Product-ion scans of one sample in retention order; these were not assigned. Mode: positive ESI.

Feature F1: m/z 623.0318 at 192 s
(623.032,1000)
(558.016,251)
(541.006,98)
(540.005,737)
(477.991,274)
(475.992,159)
(457.983,38)
(455.989,121)
(415.973,106)
(413.979,76)
(393.972,158)
(353.954,48)
(351.960,53)
(331.953,76)
(204.974,41)
(177.054,58)

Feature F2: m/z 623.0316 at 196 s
(623.033,1000)
(559.018,47)
(558.017,256)
(541.008,89)
(540.007,882)
(477.988,270)
(475.992,190)
(455.989,160)
(415.972,134)
(413.979,72)
(393.973,170)
(353.958,45)
(351.959,57)
(331.955,72)
(289.941,61)

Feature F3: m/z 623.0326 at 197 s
(623.033,1000)
(558.017,219)
(541.009,65)
(540.006,752)
(477.990,246)
(475.991,144)
(457.986,44)
(455.987,122)
(415.971,115)
(413.979,74)
(395.969,34)
(393.971,183)
(373.961,32)
(371.970,37)
(353.955,39)
(351.960,71)
(331.956,71)
(289.943,38)

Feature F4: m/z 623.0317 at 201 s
(623.033,1000)
(558.017,216)
(541.011,93)
(540.006,757)
(477.988,277)
(475.993,146)
(457.984,59)
(455.985,163)
(415.974,90)
(413.979,118)
(395.970,37)
(393.970,181)
(351.959,69)
(331.953,77)
(311.949,40)
(295.187,41)

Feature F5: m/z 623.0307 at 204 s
(623.032,1000)
(558.017,222)
(541.008,80)
(540.007,840)
(478.992,51)
(477.989,314)
(475.995,177)
(457.984,40)
(455.988,131)
(415.972,118)
(413.977,101)
(393.969,152)
(373.962,47)
(351.959,54)
(331.954,79)
(323.145,48)
(290.929,44)
(289.942,41)

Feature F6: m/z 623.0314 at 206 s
(623.032,1000)
(558.016,266)
(541.011,94)
(540.007,753)
(478.992,54)
(477.990,263)
(475.993,135)
(455.989,120)
(415.976,68)
(413.977,108)
(393.970,164)
(366.183,198)
(351.961,70)
(331.953,79)
(319.118,72)
(301.108,174)
(289.940,53)
(287.947,43)

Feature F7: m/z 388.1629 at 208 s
(388.164,1000)
(303.145,59)
(255.125,78)
(230.145,74)
(218.116,61)
(197.074,55)
(181.086,65)
(181.053,56)
(179.106,92)
(177.092,68)
(167.074,76)
(166.088,65)
(159.114,55)
(159.079,61)
(149.023,349)
(139.074,90)
(123.079,112)
(97.065,122)

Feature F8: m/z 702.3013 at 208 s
(388.166,75)
(367.237,122)
(367.185,225)
(366.181,1000)
(348.170,96)
(341.156,81)
(339.184,114)
(339.136,76)
(338.186,108)
(337.159,126)
(321.158,266)
(301.110,59)
(297.108,70)
(235.143,202)
(223.096,59)
(209.078,70)
(197.076,56)
(123.040,58)

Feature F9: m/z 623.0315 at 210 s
(623.032,1000)
(558.016,238)
(541.007,127)
(540.006,768)
(478.985,39)
(477.989,259)
(475.993,163)
(457.983,47)
(455.984,122)
(415.974,91)
(413.978,102)
(395.968,42)
(393.971,138)
(353.954,40)
(351.959,75)
(331.951,63)
(290.928,39)
(123.040,50)

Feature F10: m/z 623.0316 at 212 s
(623.032,1000)
(558.016,271)
(541.008,92)
(540.005,792)
(477.988,330)
(475.994,160)
(455.986,111)
(415.973,83)
(413.979,123)
(393.970,173)
(351.960,50)
(331.950,55)
(316.089,53)
(315.083,194)
(293.102,72)

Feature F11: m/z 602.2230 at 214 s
(324.139,35)
(316.087,184)
(315.085,1000)
(311.152,48)
(295.110,25)
(294.107,59)
(293.101,148)
(283.114,50)
(275.091,42)
(237.111,37)
(220.068,38)
(219.065,155)
(211.092,31)
(209.079,35)
(181.083,72)
(139.073,29)
(137.055,48)
(123.041,47)

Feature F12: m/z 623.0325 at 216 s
(623.033,1000)
(558.017,265)
(541.008,109)
(540.005,819)
(478.987,49)
(477.990,297)
(475.996,192)
(457.982,75)
(455.988,118)
(415.969,100)
(413.978,87)
(395.968,47)
(393.971,148)
(351.960,75)
(331.954,73)
(290.927,44)
(289.941,46)
(137.057,46)

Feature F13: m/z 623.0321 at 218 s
(623.032,1000)
(559.023,44)
(558.018,236)
(541.008,131)
(540.007,898)
(477.989,275)
(475.994,174)
(457.986,52)
(455.986,173)
(415.971,97)
(413.977,86)
(393.971,184)
(351.959,58)
(331.953,79)
(289.945,65)
(287.946,47)

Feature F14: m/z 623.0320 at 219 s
(623.032,1000)
(559.013,37)
(558.015,253)
(541.009,79)
(540.005,806)
(477.990,300)
(475.992,182)
(457.983,42)
(455.990,154)
(415.973,103)
(413.978,105)
(395.964,39)
(393.970,118)
(351.959,36)
(341.103,56)
(331.953,94)
(289.941,37)
(123.041,40)

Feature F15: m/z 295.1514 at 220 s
(293.168,33)
(293.139,77)
(249.113,63)
(237.108,33)
(235.095,23)
(225.113,41)
(220.080,25)
(208.068,111)
(207.065,1000)
(179.067,32)
(178.056,24)
(177.054,170)
(160.045,58)
(159.044,313)
(123.078,40)
(119.085,35)
(109.102,25)
(107.085,25)

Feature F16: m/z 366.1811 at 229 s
(366.180,148)
(322.164,266)
(321.161,1000)
(296.104,124)
(280.115,156)
(279.113,729)
(278.100,96)
(274.080,49)
(268.107,155)
(205.131,54)
(190.122,269)
(188.105,84)
(178.122,171)
(177.113,157)
(176.107,262)
(158.060,63)
(146.059,89)
(113.071,111)

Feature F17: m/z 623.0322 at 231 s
(623.032,1000)
(558.017,282)
(541.012,88)
(540.006,886)
(477.988,307)
(475.991,212)
(457.981,56)
(455.984,154)
(415.971,121)
(413.978,127)
(395.967,45)
(393.969,183)
(353.955,55)
(351.961,54)
(331.950,102)
(289.943,60)
(287.945,45)
(209.126,52)

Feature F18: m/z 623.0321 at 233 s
(623.032,1000)
(558.015,229)
(541.006,73)
(540.006,750)
(477.989,239)
(475.994,175)
(455.987,115)
(415.973,110)
(413.978,98)
(407.203,47)
(393.971,143)
(353.955,47)
(351.961,64)
(331.953,60)
(291.938,54)
(225.099,81)
(209.138,47)
(110.070,93)

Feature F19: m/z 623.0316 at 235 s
(623.033,1000)
(558.017,299)
(541.015,70)
(540.006,805)
(478.990,56)
(477.989,318)
(475.992,155)
(457.985,50)
(455.987,135)
(415.975,133)
(413.978,99)
(393.973,163)
(351.958,71)
(333.950,56)
(331.951,61)
(329.961,43)
(289.942,61)

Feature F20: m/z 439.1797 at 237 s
(299.053,59)
(231.085,157)
(230.080,1000)
(213.075,48)
(212.070,399)
(209.078,63)
(195.098,54)
(184.076,284)
(184.040,57)
(183.067,47)
(174.054,67)
(172.076,60)
(160.076,53)
(151.072,46)
(137.057,61)
(123.039,66)
(121.061,57)
(93.069,52)

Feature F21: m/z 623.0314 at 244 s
(623.033,1000)
(558.017,278)
(541.011,71)
(540.006,768)
(477.989,317)
(475.995,135)
(455.986,168)
(415.970,103)
(413.978,123)
(393.970,138)
(351.960,103)
(331.954,73)
(291.939,51)
(289.943,42)
(287.945,43)
(275.056,45)
(259.062,52)
(247.059,43)

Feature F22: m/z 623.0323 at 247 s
(623.032,1000)
(559.023,43)
(558.017,219)
(541.009,77)
(540.006,882)
(478.983,52)
(477.989,295)
(475.992,174)
(457.982,45)
(455.988,143)
(415.971,107)
(413.975,78)
(393.970,172)
(351.959,83)
(331.951,89)
(291.939,37)
(289.942,54)

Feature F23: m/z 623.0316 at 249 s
(623.032,1000)
(621.354,93)
(559.018,40)
(558.016,244)
(541.008,81)
(540.006,878)
(477.987,255)
(475.995,208)
(457.983,40)
(455.988,149)
(415.976,60)
(413.978,77)
(395.965,46)
(393.969,170)
(351.959,72)
(331.953,56)
(290.930,45)
(152.069,44)

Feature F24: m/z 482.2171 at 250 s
(358.091,275)
(340.081,141)
(298.043,96)
(297.040,440)
(270.049,56)
(269.043,153)
(253.135,55)
(237.109,58)
(237.057,64)
(236.055,1000)
(223.093,49)
(192.028,93)
(181.084,60)
(179.067,56)
(153.054,56)
(123.079,78)
(123.041,65)
(97.063,49)

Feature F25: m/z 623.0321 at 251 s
(623.034,1000)
(559.023,51)
(558.015,261)
(541.004,90)
(540.005,781)
(494.005,40)
(477.990,270)
(475.992,196)
(455.989,135)
(415.972,124)
(413.976,101)
(393.970,143)
(351.960,60)
(331.953,87)
(289.943,43)
(137.057,37)
(128.069,42)

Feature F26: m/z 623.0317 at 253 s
(623.032,1000)
(558.015,234)
(541.004,104)
(540.006,740)
(477.991,290)
(476.997,38)
(475.994,214)
(457.983,66)
(455.987,123)
(415.973,96)
(413.977,114)
(393.971,152)
(351.958,48)
(331.952,103)
(289.939,46)
(209.080,54)
(152.070,40)
(134.059,79)

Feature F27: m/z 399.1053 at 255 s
(399.106,889)
(371.076,28)
(353.063,88)
(327.073,28)
(326.072,221)
(325.069,1000)
(295.060,27)
(294.049,303)
(209.075,22)
(179.065,22)
(165.052,51)
(137.099,26)
(133.100,32)
(123.080,65)
(123.041,49)
(109.063,25)
(99.042,24)
(97.066,26)

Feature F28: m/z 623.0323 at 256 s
(623.033,1000)
(558.016,251)
(541.012,97)
(540.006,823)
(478.994,42)
(477.989,309)
(475.991,186)
(457.984,59)
(455.988,106)
(415.975,116)
(413.974,97)
(393.971,164)
(391.977,39)
(353.952,41)
(351.960,54)
(331.953,91)
(309.952,41)
(289.942,59)

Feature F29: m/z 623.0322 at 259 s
(623.032,1000)
(558.018,302)
(541.010,132)
(540.006,795)
(477.989,309)
(475.993,145)
(457.988,62)
(455.987,151)
(415.972,105)
(413.976,144)
(395.968,52)
(393.971,153)
(351.962,67)
(331.954,85)
(289.946,49)
(128.070,60)

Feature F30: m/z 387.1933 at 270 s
(387.193,34)
(333.133,25)
(332.133,91)
(331.131,461)
(276.073,30)
(275.067,173)
(231.080,110)
(227.044,45)
(193.026,49)
(181.025,26)
(176.019,60)
(175.015,1000)
(147.114,24)
(123.119,26)
(123.079,32)
(101.057,26)
(99.041,31)
(83.048,48)

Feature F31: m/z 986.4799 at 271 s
(986.481,1000)
(493.239,18)
(492.235,35)
(481.232,7)
(480.221,17)
(479.226,79)
(478.223,269)
(381.191,11)
(368.108,7)
(354.095,12)
(326.066,14)
(237.111,7)
(223.094,8)
(153.087,7)
(141.089,11)
(139.112,7)
(139.074,7)
(123.079,15)

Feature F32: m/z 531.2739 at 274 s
(311.147,47)
(267.117,62)
(263.128,100)
(237.107,45)
(209.076,61)
(197.077,68)
(195.099,67)
(181.084,50)
(177.091,48)
(137.056,102)
(135.079,92)
(133.065,131)
(123.080,49)
(123.040,120)
(120.089,108)
(119.085,1000)
(105.070,46)
(85.027,45)

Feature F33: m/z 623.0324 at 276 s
(623.032,1000)
(571.088,144)
(558.019,216)
(541.004,92)
(540.005,806)
(539.060,195)
(512.069,76)
(511.068,281)
(483.071,96)
(477.988,276)
(475.993,162)
(469.055,73)
(455.990,97)
(441.056,108)
(415.974,130)
(413.977,88)
(393.971,158)
(331.955,79)

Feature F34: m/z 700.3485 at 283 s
(422.226,12)
(421.220,64)
(420.217,234)
(362.174,14)
(360.160,13)
(232.088,15)
(231.084,143)
(230.081,1000)
(213.074,24)
(212.070,161)
(202.086,25)
(184.075,62)
(184.039,24)
(173.132,42)
(172.075,30)
(171.116,14)
(160.075,13)
(146.060,18)

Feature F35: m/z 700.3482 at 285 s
(422.233,65)
(421.220,36)
(420.218,182)
(295.150,22)
(267.123,25)
(253.104,27)
(251.122,23)
(231.085,173)
(230.081,1000)
(213.074,25)
(212.070,206)
(195.098,28)
(193.084,25)
(184.073,56)
(173.131,60)
(146.059,31)
(137.055,44)
(123.041,60)

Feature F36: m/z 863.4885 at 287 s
(841.486,136)
(756.427,89)
(625.379,271)
(624.370,771)
(587.322,146)
(539.316,203)
(468.279,85)
(446.248,265)
(445.246,1000)
(397.250,201)
(360.191,201)
(347.181,209)
(346.178,849)
(318.181,156)
(199.107,340)
(183.111,153)
(120.081,126)
(116.069,120)

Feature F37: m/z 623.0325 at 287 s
(623.033,1000)
(558.016,255)
(541.008,74)
(540.005,931)
(478.980,50)
(477.988,280)
(475.995,186)
(455.987,156)
(415.971,95)
(413.977,100)
(393.970,152)
(351.958,53)
(331.953,68)
(323.150,39)
(309.953,42)
(289.941,50)
(123.082,40)
(123.041,43)

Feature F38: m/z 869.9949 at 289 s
(640.395,123)
(639.392,321)
(638.384,853)
(601.331,112)
(542.298,107)
(540.325,110)
(539.318,372)
(468.284,106)
(446.248,205)
(445.244,957)
(397.247,267)
(360.190,160)
(347.178,205)
(346.176,1000)
(318.181,173)
(199.107,457)
(183.115,150)
(116.069,112)

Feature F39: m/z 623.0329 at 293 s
(623.032,1000)
(559.015,46)
(558.018,291)
(541.007,92)
(540.005,757)
(477.989,305)
(475.997,164)
(457.985,49)
(455.991,85)
(415.971,98)
(413.974,96)
(393.969,130)
(353.956,41)
(351.964,60)
(333.951,39)
(331.954,74)
(123.079,58)
(97.063,45)

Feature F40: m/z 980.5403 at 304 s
(842.479,102)
(841.480,124)
(756.434,148)
(624.370,283)
(558.293,360)
(542.295,170)
(517.288,127)
(516.283,187)
(461.240,161)
(446.247,169)
(445.244,574)
(397.245,134)
(376.188,271)
(347.179,148)
(346.176,484)
(335.179,226)
(334.176,1000)
(231.151,120)

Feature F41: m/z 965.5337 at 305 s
(841.481,240)
(756.430,138)
(625.374,117)
(624.373,349)
(543.302,109)
(542.298,393)
(539.318,128)
(502.266,255)
(457.248,137)
(446.249,242)
(445.245,859)
(397.245,188)
(360.192,511)
(347.179,127)
(346.176,596)
(321.164,174)
(320.161,1000)
(199.107,119)

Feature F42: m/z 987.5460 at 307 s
(841.483,151)
(639.393,157)
(638.385,334)
(558.294,239)
(539.323,153)
(517.281,130)
(516.281,233)
(461.241,264)
(446.248,226)
(445.245,703)
(397.246,230)
(376.190,273)
(362.170,123)
(360.194,219)
(346.176,491)
(335.180,270)
(334.176,1000)
(199.108,119)

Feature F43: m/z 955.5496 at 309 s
(842.484,150)
(841.484,305)
(756.429,158)
(625.375,139)
(624.373,417)
(543.302,138)
(542.297,424)
(482.298,246)
(457.243,146)
(446.249,293)
(445.245,1000)
(397.245,190)
(360.192,570)
(347.179,133)
(346.176,712)
(301.195,152)
(300.192,878)
(199.107,217)

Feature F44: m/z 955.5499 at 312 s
(842.479,206)
(841.482,283)
(756.429,149)
(624.367,266)
(543.300,218)
(542.297,479)
(482.299,220)
(457.244,144)
(446.245,235)
(445.244,1000)
(397.242,192)
(360.192,590)
(346.176,678)
(301.196,138)
(300.191,866)
(277.155,195)
(199.108,208)
(197.162,162)

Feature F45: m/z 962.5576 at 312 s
(842.485,139)
(841.481,274)
(756.430,143)
(639.390,136)
(638.388,300)
(624.373,133)
(542.299,343)
(539.320,170)
(528.282,186)
(482.298,193)
(446.248,268)
(445.244,1000)
(397.245,215)
(360.192,398)
(346.176,753)
(334.176,352)
(300.191,648)
(199.107,180)

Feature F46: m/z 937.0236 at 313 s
(842.488,71)
(841.483,136)
(756.429,88)
(625.372,81)
(624.373,365)
(542.299,165)
(539.320,127)
(468.280,74)
(446.248,148)
(445.245,727)
(397.246,109)
(360.192,212)
(347.178,105)
(346.177,424)
(318.180,79)
(264.141,118)
(263.139,1000)
(199.106,175)

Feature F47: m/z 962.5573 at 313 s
(842.490,163)
(841.481,270)
(756.432,168)
(638.385,448)
(542.295,312)
(539.320,195)
(482.297,218)
(446.247,302)
(445.245,1000)
(397.246,182)
(360.190,428)
(347.179,147)
(346.176,758)
(334.175,265)
(318.182,185)
(300.191,639)
(277.156,339)
(199.108,228)

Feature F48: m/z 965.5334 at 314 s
(842.483,167)
(841.486,281)
(639.394,163)
(638.388,396)
(543.297,177)
(542.298,385)
(482.297,201)
(446.246,319)
(445.245,1000)
(397.243,198)
(360.192,504)
(347.177,224)
(346.176,802)
(334.179,271)
(318.181,156)
(301.196,197)
(300.193,566)
(199.107,198)

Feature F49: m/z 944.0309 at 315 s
(842.485,65)
(841.483,121)
(756.429,72)
(639.388,124)
(638.387,333)
(601.334,65)
(542.297,119)
(539.320,109)
(446.249,172)
(445.245,681)
(397.245,107)
(360.192,189)
(347.179,88)
(346.176,395)
(318.182,90)
(264.143,147)
(263.139,1000)
(199.107,140)

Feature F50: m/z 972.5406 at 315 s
(841.484,176)
(756.427,140)
(639.390,161)
(638.388,329)
(542.299,151)
(539.319,147)
(528.282,343)
(516.282,198)
(446.246,253)
(445.244,948)
(431.230,148)
(397.245,188)
(360.191,172)
(347.181,174)
(346.175,1000)
(335.180,167)
(334.176,943)
(199.108,167)

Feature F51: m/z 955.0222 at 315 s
(842.481,123)
(841.481,178)
(828.413,119)
(827.421,334)
(826.415,715)
(638.386,235)
(467.226,192)
(446.247,228)
(445.244,1000)
(397.244,165)
(360.195,187)
(347.182,117)
(346.177,667)
(318.183,146)
(277.155,260)
(264.144,140)
(263.139,765)
(199.107,243)

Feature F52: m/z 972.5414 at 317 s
(841.483,233)
(756.429,146)
(625.375,121)
(624.372,377)
(543.301,156)
(542.298,482)
(539.318,126)
(516.282,280)
(457.244,118)
(446.247,231)
(445.245,894)
(397.245,176)
(361.195,120)
(360.192,540)
(346.176,547)
(335.179,198)
(334.176,1000)
(199.107,162)

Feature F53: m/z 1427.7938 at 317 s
(1070.623,76)
(1069.614,184)
(1068.609,371)
(984.559,109)
(983.560,176)
(913.520,115)
(912.520,177)
(842.485,186)
(841.483,352)
(757.436,81)
(756.431,223)
(625.378,86)
(624.371,196)
(539.317,103)
(446.248,216)
(445.245,1000)
(397.243,233)
(346.176,268)

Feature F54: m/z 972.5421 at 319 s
(841.480,274)
(756.433,173)
(638.385,138)
(624.373,314)
(542.298,470)
(539.321,194)
(516.282,272)
(457.245,165)
(446.249,219)
(445.245,994)
(397.246,201)
(361.193,168)
(360.190,616)
(346.176,596)
(335.180,192)
(334.175,1000)
(231.148,150)
(199.107,182)

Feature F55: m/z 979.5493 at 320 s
(841.483,186)
(756.429,133)
(639.390,146)
(638.387,392)
(542.298,358)
(539.317,142)
(516.283,205)
(446.248,244)
(445.245,908)
(397.245,183)
(360.192,487)
(347.180,116)
(346.176,589)
(335.180,222)
(334.177,1000)
(318.181,119)
(231.149,120)
(199.107,168)

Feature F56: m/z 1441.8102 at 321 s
(1083.637,144)
(1082.625,382)
(983.557,187)
(913.520,154)
(912.520,285)
(842.490,237)
(841.496,352)
(757.428,133)
(756.432,243)
(639.391,98)
(638.386,169)
(540.326,84)
(539.318,137)
(468.285,84)
(446.248,262)
(445.246,1000)
(397.246,288)
(346.177,341)

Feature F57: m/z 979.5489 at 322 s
(841.489,130)
(638.384,210)
(624.372,169)
(543.303,133)
(542.301,357)
(539.321,148)
(516.282,229)
(459.263,235)
(446.246,159)
(445.246,736)
(397.246,159)
(361.194,177)
(360.191,665)
(346.176,527)
(335.180,215)
(334.177,1000)
(259.144,146)
(199.109,141)

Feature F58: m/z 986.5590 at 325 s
(855.497,99)
(652.405,132)
(638.388,294)
(542.301,258)
(516.280,155)
(460.265,219)
(459.259,311)
(446.241,121)
(445.243,408)
(397.247,148)
(361.191,114)
(360.192,562)
(346.174,230)
(335.177,242)
(334.178,1000)
(231.148,91)
(213.122,99)
(181.084,93)

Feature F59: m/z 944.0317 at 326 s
(841.484,148)
(756.430,144)
(625.370,129)
(624.375,260)
(542.301,190)
(539.320,147)
(468.282,115)
(446.244,163)
(445.246,1000)
(397.242,198)
(360.191,299)
(347.177,116)
(346.177,635)
(318.185,128)
(294.184,140)
(278.157,136)
(277.154,939)
(199.107,176)

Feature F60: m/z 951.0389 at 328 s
(842.486,63)
(841.481,116)
(756.431,78)
(639.391,100)
(638.388,331)
(542.297,144)
(539.319,111)
(459.259,74)
(446.247,159)
(445.244,619)
(397.245,122)
(360.192,204)
(347.179,92)
(346.176,460)
(318.181,77)
(278.158,174)
(277.155,1000)
(199.107,123)

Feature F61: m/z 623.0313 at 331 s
(623.032,1000)
(559.020,59)
(558.015,229)
(541.008,63)
(540.006,800)
(478.992,43)
(477.988,287)
(475.990,129)
(457.980,51)
(455.987,112)
(415.971,79)
(413.976,123)
(393.970,155)
(351.961,53)
(331.957,94)
(209.078,44)
(123.079,70)
(123.042,47)

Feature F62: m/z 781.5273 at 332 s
(781.527,1000)
(441.280,50)
(311.155,42)
(255.119,38)
(253.107,53)
(251.131,44)
(223.096,38)
(209.081,35)
(197.077,44)
(193.088,35)
(185.080,36)
(184.072,338)
(181.083,70)
(169.081,38)
(151.073,34)
(123.081,49)
(123.042,93)
(101.062,40)

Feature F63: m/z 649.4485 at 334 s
(649.447,1000)
(361.273,69)
(329.157,50)
(277.137,54)
(267.120,74)
(255.121,52)
(209.115,52)
(197.113,64)
(195.100,50)
(193.083,70)
(181.122,55)
(181.081,67)
(137.057,68)
(123.079,79)
(123.040,85)
(111.078,53)
(99.046,51)
(97.066,51)

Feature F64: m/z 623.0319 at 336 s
(623.032,1000)
(558.013,273)
(541.010,90)
(540.006,838)
(477.989,332)
(475.998,170)
(457.987,70)
(455.986,117)
(415.969,145)
(413.975,73)
(393.967,226)
(373.963,67)
(351.961,57)
(331.954,80)
(289.943,46)
(193.082,46)
(123.080,56)
(123.042,83)

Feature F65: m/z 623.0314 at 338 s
(623.033,1000)
(558.016,324)
(541.013,59)
(540.005,820)
(477.990,337)
(475.994,186)
(457.985,60)
(455.986,138)
(415.971,135)
(413.972,112)
(393.972,186)
(373.959,61)
(351.962,90)
(331.951,107)
(329.959,53)
(237.108,52)
(223.093,50)
(123.041,82)

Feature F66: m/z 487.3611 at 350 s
(487.361,1000)
(255.123,39)
(209.078,51)
(197.079,29)
(195.098,29)
(181.084,30)
(167.070,33)
(165.090,33)
(153.093,26)
(149.098,25)
(123.080,51)
(123.044,33)
(121.061,25)
(111.042,25)
(109.100,35)
(107.085,31)
(99.044,26)
(95.085,34)

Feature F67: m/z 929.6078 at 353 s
(543.335,52)
(479.224,44)
(477.302,267)
(476.298,1000)
(475.286,169)
(475.223,38)
(474.283,542)
(295.156,39)
(271.112,51)
(255.118,63)
(253.104,43)
(235.130,38)
(211.095,54)
(197.077,67)
(195.100,45)
(181.083,65)
(137.056,61)
(123.037,45)

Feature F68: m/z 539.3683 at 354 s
(407.238,1000)
(323.150,128)
(321.177,389)
(317.147,245)
(293.137,184)
(277.139,156)
(267.122,163)
(251.124,131)
(245.160,131)
(237.111,138)
(195.096,148)
(181.083,143)
(179.067,127)
(137.094,135)
(137.055,128)
(123.078,128)
(123.040,199)
(95.086,160)

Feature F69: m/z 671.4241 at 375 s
(671.425,1000)
(669.401,26)
(616.365,15)
(615.361,51)
(408.242,105)
(407.241,434)
(361.218,86)
(360.214,412)
(341.155,21)
(329.154,14)
(311.146,14)
(309.133,15)
(255.119,15)
(253.107,14)
(237.111,17)
(181.085,17)
(151.073,20)
(123.042,33)

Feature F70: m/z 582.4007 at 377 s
(323.132,109)
(322.129,604)
(304.118,347)
(294.134,273)
(278.138,118)
(277.126,134)
(276.123,793)
(260.128,118)
(258.112,168)
(248.128,212)
(233.136,156)
(232.133,1000)
(231.120,133)
(230.117,746)
(204.138,241)
(203.107,94)
(202.122,137)
(169.049,209)

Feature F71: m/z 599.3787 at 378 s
(548.319,249)
(378.190,209)
(331.155,225)
(323.131,194)
(322.129,1000)
(304.118,357)
(294.133,315)
(278.136,141)
(277.127,130)
(276.123,838)
(260.128,127)
(258.111,112)
(248.127,152)
(233.136,145)
(232.133,834)
(230.117,477)
(204.137,144)
(169.049,186)

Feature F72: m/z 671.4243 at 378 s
(671.424,1000)
(524.344,100)
(450.264,340)
(449.264,154)
(443.203,133)
(408.246,172)
(407.242,738)
(376.193,208)
(375.194,131)
(361.213,158)
(360.213,654)
(253.104,98)
(237.109,96)
(209.079,123)
(195.100,88)
(181.084,98)
(137.058,134)
(123.041,174)

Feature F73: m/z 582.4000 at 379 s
(376.174,114)
(322.128,275)
(304.117,211)
(303.105,130)
(302.101,595)
(294.133,172)
(276.123,698)
(274.107,151)
(260.091,121)
(258.113,110)
(248.127,152)
(233.135,112)
(232.132,571)
(231.120,193)
(230.117,1000)
(204.138,147)
(179.034,431)
(169.049,126)

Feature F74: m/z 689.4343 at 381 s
(689.435,1000)
(633.376,54)
(472.270,39)
(398.197,39)
(385.182,37)
(381.172,73)
(369.183,41)
(353.173,120)
(329.155,55)
(325.176,60)
(307.098,79)
(279.102,76)
(255.121,56)
(251.106,53)
(195.100,41)
(181.083,39)
(137.057,39)
(123.042,55)

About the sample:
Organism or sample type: Chrysosporium merdarium
MS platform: impact HD
Preparation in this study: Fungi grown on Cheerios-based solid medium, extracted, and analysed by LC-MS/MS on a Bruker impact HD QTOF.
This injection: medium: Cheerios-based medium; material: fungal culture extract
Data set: Metabolomic fungi samples grown on a Cheerios-based medium UPDATED
Tags: Metabolomic, fungi, Microbes, Cheerios
